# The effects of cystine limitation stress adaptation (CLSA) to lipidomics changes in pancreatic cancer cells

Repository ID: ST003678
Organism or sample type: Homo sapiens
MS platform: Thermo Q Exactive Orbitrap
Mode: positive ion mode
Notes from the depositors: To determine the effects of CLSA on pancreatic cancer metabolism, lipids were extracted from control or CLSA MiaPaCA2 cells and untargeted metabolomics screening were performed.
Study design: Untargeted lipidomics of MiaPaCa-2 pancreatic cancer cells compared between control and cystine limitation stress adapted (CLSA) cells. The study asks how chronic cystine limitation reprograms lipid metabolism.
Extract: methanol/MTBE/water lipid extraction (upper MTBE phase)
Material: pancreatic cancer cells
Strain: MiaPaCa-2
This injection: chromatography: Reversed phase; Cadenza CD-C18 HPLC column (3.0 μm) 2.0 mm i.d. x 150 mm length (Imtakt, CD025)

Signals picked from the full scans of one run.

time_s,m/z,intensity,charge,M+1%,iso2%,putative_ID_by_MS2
1260,778.5748,3.0e7,1,47,-,
1260,558.5096,2.2e7,1,35,-,
1260,794.5917,1.7e7,1,43,-,
1262,754.5747,1.5e8,1,47,11,
1262,718.5748,1.5e8,1,41,-,C40H80NO7P [M+H]+
1264,790.5595,6.7e7,1,48,14,
1265,822.6373,2.4e7,1,52,19,PC O-40:5; C48H88NO7P [M+H]+
1267,796.6216,7.6e7,1,48,15,
1267,748.5842,3.2e7,1,52,17,
1267,636.5564,7.6e6,1,53,-,
1272,746.6060,8.3e8,1,48,11,
1272,780.5893,9.4e6,1,51,-,
1273,770.5698,3.0e7,1,48,14,
1273,838.6320,2.2e7,1,58,22,
1273,610.5407,1.5e7,1,40,-,
1273,758.5700,1.3e7,1,46,-,
1273,728.5590,1.1e7,1,55,-,
1275,752.5589,4.5e7,1,51,-,
1275,778.5747,1.9e7,-,-,-,C45H80NO7P [M+H]+
1279,720.5904,9.2e8,1,44,12,PC O-32:0; C40H82NO7P [M+H]+
1285,702.5437,8.1e7,1,43,-,
1285,864.6475,6.7e6,1,46,-,
1288,732.5540,3.9e7,1,49,11,C40H79NO8P+
1288,730.5748,2.6e7,1,43,-,
1288,732.5882,8.7e6,1,46,-,
1290,772.6218,4.6e7,1,49,13,
1294,754.5749,6.8e7,1,48,13,
1294,780.5906,4.0e7,1,44,12,
1294,644.5617,1.3e7,1,47,-,
1294,676.5280,6.4e6,1,35,-,C37H74NO7P [M+H]+
1297,814.6322,2.7e8,1,50,16,PC 38:2; C46H88NO8P [M+H]+
1297,796.5855,4.4e7,1,51,14,C45H83NO8P+
1297,762.6001,6.4e6,1,48,-,PC 34:0; C42H84NO8P [M+H]+
1302,704.5592,1.1e8,1,45,10,C39H79NO7P+
1302,850.6687,7.3e6,1,50,-,PC O-42:5; C50H92NO7P [M+H]+
1305,566.5510,4.3e7,1,41,-,Cer 36:1;O2; C36H71NO3 [M+H]+
1305,734.6059,2.1e7,1,47,10,
1305,840.6474,1.1e7,1,52,20,
1307,678.5436,1.2e7,1,37,-,C37H77NO7P+
1307,770.5694,8.2e6,1,45,-,C43H81NO8P+
1307,598.5409,7.2e6,1,40,-,
1310,785.6536,1.7e7,1,47,15,SM 40:2;O2; C45H89N2O6P [M+H]+
1313,788.6165,8.0e8,1,50,13,C44H87NO8P+
1313,824.6528,5.7e7,1,58,14,
1313,798.6369,2.1e7,1,61,13,PC O-38:3; C46H88NO7P [M+H]+
1320,762.6010,4.2e8,1,48,13,PC 34:0; C42H84NO8P [M+H]+
1320,772.5855,3.3e7,1,48,14,
1323,811.6690,5.5e7,1,56,15,SM 42:3;O2; C47H91N2O6P [M+H]+
1323,780.5907,7.4e6,1,55,-,C45H83NO7P+
1325,760.6213,2.2e7,1,46,-,
1332,646.5773,3.0e7,1,48,12,
1332,565.5672,3.0e7,1,38,-,
1332,666.6876,2.4e7,1,40,10,
1332,730.6712,8.7e6,-,-,-,
1332,652.6718,8.6e6,1,47,-,
1332,866.6638,7.8e6,1,54,15,
1332,848.6533,7.3e6,1,53,-,PC O-42:6; C50H90NO7P [M+H]+
1332,624.6411,6.5e6,-,-,-,
1335,734.6063,2.7e7,1,49,11,PC O-33:0; C41H84NO7P [M+H]+
1335,785.6535,1.7e7,1,50,12,SM 40:2;O2; C45H89N2O6P [M+H]+
1335,620.5617,1.3e7,1,43,-,C39H74NO4+
1338,746.5699,3.2e8,1,47,13,
1338,759.6377,2.5e7,1,45,11,SM 38:1;O2; C43H87N2O6P [M+H]+
1338,824.6530,1.9e7,1,55,14,PC O-40:4; C48H90NO7P [M+H]+
1341,782.6058,1.8e7,1,45,13,
1343,828.6479,1.5e7,1,48,23,C47H91NO8P+
1343,756.5905,1.2e7,1,50,-,
1343,776.6165,8.0e6,1,55,14,PC 35:0; C43H86NO8P [M+H]+
1343,912.7082,6.4e6,1,73,25,
1346,720.5544,1.6e7,1,41,9,
1346,780.5907,1.2e7,1,51,-,C45H83NO7P+
1346,850.6682,6.9e6,1,57,-,
1350,586.5408,1.5e7,-,-,-,C35H72NO5+
1350,722.6660,1.4e7,1,60,13,
1350,802.6320,1.2e7,1,53,14,PC 37:1; C45H88NO8P [M+H]+
1350,662.5722,1.1e7,1,46,-,C41H76NO5+
1353,638.5721,5.4e7,1,44,10,
1356,725.3970,6.7e7,1,32,-,
1356,809.4910,1.4e7,1,45,-,
1356,800.6500,6.3e6,1,60,-,
1360,612.5565,1.9e8,1,42,9,DG 34:1; C37H70O5 [M+NH4]+
1360,696.6503,5.2e7,1,49,13,
1360,654.6037,2.2e7,1,40,-,
1360,772.6215,1.8e7,1,53,-,PC O-36:2; C44H86NO7P [M+H]+
1360,668.6192,1.6e7,1,47,-,
1360,682.6347,1.4e7,1,57,15,
1360,144.1748,7.1e6,-,-,-,C9H22N+
1363,799.6692,4.4e7,1,51,-,SM 41:2;O2; C46H91N2O6P [M+H]+
1363,782.6062,3.4e7,1,51,15,
1366,850.6687,7.0e6,1,60,-,PC O-42:5; C50H92NO7P [M+H]+
1369,824.6530,1.2e7,1,49,-,
1372,586.5410,1.0e8,1,41,8,DG 32:0; C35H68O5 [M+NH4]+
1372,670.6348,4.3e7,1,47,10,
1372,628.5881,1.5e7,1,43,8,
1372,642.6036,1.2e7,1,41,11,C39H80NO5+
1372,656.6192,1.2e7,1,42,-,
1372,746.6057,9.2e6,1,51,-,
1372,144.1748,7.6e6,-,-,-,
1377,774.6374,8.2e7,1,49,13,PC O-36:1; C44H88NO7P [M+H]+
1381,800.6513,9.8e6,1,48,16,PC O-38:2; C46H90NO7P [M+H]+
